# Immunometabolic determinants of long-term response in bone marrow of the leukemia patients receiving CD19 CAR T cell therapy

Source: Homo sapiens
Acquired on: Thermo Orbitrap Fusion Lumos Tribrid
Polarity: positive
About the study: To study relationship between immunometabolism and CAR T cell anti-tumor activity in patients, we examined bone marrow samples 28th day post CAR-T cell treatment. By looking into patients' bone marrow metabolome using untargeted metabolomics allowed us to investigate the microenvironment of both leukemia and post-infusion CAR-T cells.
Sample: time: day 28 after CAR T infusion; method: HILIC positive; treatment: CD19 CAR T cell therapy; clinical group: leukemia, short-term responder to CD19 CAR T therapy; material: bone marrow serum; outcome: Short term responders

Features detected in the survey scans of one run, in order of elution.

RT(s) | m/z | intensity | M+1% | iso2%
380 | 211.1441 | 3.7e5 | - | -
380 | 264.2686 | 3.6e5 | 16 | -
380 | 289.0408 | 3.1e5 | - | -
380 | 130.1590 | 2.8e5 | - | -
380 | 74.0600 | 2.7e5 | - | -
380 | 116.0818 | 2.6e5 | - | -
380 | 430.2951 | 2.5e5 | 30 | -
380 | 87.0553 | 2.4e5 | - | -
380 | 144.0655 | 2.4e5 | - | -
380 | 488.2980 | 2.0e5 | 35 | -
380 | 103.0866 | 1.9e6 | - | -
380 | 358.2072 | 1.4e6 | 14 | -
380 | 142.0863 | 9.6e5 | 8 | -
380 | 362.0888 | 6.2e5 | 18 | -
380 | 89.0709 | 5.6e5 | - | -
380 | 115.0866 | 5.5e5 | - | -
380 | 88.0757 | 4.7e5 | - | -
380 | 144.1019 | 3.9e5 | - | -
380 | 245.9827 | 3.8e5 | - | -
380 | 466.3160 | 3.5e5 | 23 | -
380 | 335.2793 | 1.8e5 | - | -
381 | 414.3003 | 6.5e5 | 30 | -
381 | 278.1387 | 5.0e5 | - | -
381 | 197.1284 | 4.4e5 | 14 | -
381 | 129.1022 | 3.6e5 | - | -
381 | 341.1806 | 3.0e5 | - | -
381 | 204.0866 | 2.2e5 | - | -
381 | 238.1439 | 1.8e5 | - | -
382 | 126.1364 | 6.2e5 | - | -
382 | 114.0662 | 3.4e5 | - | -
382 | 86.0600 | 2.6e5 | - | -
382 | 197.0808 | 2.2e5 | - | -
382 | 382.2717 | 2.1e5 | - | -
382 | 546.2544 | 2.0e5 | - | -
382 | 274.1650 | 1.9e5 | - | -
382 | 314.1812 | 6.9e5 | 13 | -
382 | 89.0345 | 6.1e5 | - | -
382 | 297.1542 | 3.6e5 | - | -
382 | 291.2532 | 2.6e5 | - | -
382 | 225.1599 | 2.0e5 | - | -
383 | 256.1181 | 1.6e6 | 13 | -
383 | 377.1664 | 3.1e5 | - | -
383 | 246.1085 | 3.0e5 | - | -
383 | 125.1073 | 1.0e6 | - | -
383 | 244.0793 | 9.2e5 | 12 | -
383 | 124.0869 | 8.7e5 | - | -
383 | 532.2514 | 7.6e5 | - | -
383 | 97.0760 | 3.2e5 | - | -
383 | 165.1134 | 2.1e5 | - | -
383 | 202.1801 | 1.8e5 | - | -
383 | 80.9478 | 1.8e5 | - | -
384 | 206.1400 | 5.5e5 | 13 | -
384 | 296.1494 | 5.0e5 | - | -
384 | 207.1240 | 4.5e5 | - | -
384 | 378.2403 | 4.3e5 | 17 | -
384 | 95.0604 | 1.9e5 | - | -
385 | 181.0285 | 9.0e5 | 6 | -
385 | 83.0603 | 8.4e5 | 6 | -
385 | 319.1363 | 2.2e5 | - | -
385 | 191.0849 | 6.8e5 | 8 | -
385 | 170.1176 | 5.6e5 | 11 | -
385 | 114.0662 | 3.4e5 | - | -
385 | 533.2548 | 2.8e5 | - | -
385 | 217.1048 | 2.7e5 | - | -
385 | 554.9051 | 1.9e5 | - | -
386 | 89.0345 | 1.4e6 | - | -
386 | 140.0019 | 1.3e6 | - | -
386 | 130.1590 | 2.9e5 | - | -
387 | 120.0805 | 4.0e5 | - | -
387 | 162.9070 | 2.1e5 | - | -
387 | 76.0757 | 1.9e5 | - | -
387 | 352.3058 | 1.8e5 | - | -
388 | 216.1707 | 7.6e5 | 11 | -
388 | 140.0018 | 1.1e6 | - | -
388 | 152.0706 | 3.9e5 | - | -
388 | 239.1490 | 3.2e5 | - | -
389 | 118.0651 | 1.3e6 | - | -
389 | 242.1000 | 1.1e6 | - | -
389 | 104.1069 | 6.7e5 | - | -
389 | 119.0682 | 5.1e5 | - | -
389 | 220.1180 | 7.9e5 | - | -
389 | 268.0727 | 6.7e5 | - | -
389 | 104.0818 | 3.4e5 | - | -
389 | 131.0490 | 3.4e5 | - | -
389 | 284.0466 | 2.5e5 | - | -
389 | 352.2248 | 2.3e5 | - | -
390 | 212.0917 | 4.3e5 | - | -
390 | 150.0630 | 9.4e5 | - | -
390 | 132.1017 | 9.1e5 | - | -
390 | 107.0491 | 8.0e5 | - | -
390 | 108.0524 | 7.0e5 | - | -
390 | 336.0488 | 5.9e5 | - | -
390 | 144.9821 | 4.0e5 | - | -
390 | 195.1128 | 3.5e5 | - | -
390 | 388.0884 | 2.6e5 | - | -
390 | 178.2869 | 2.5e5 | - | -
390 | 369.1122 | 1.8e5 | - | -
390 | 408.1232 | 1.7e5 | - | -
391 | 243.0531 | 1.9e6 | 11 | 5
391 | 91.0542 | 1.1e6 | - | -
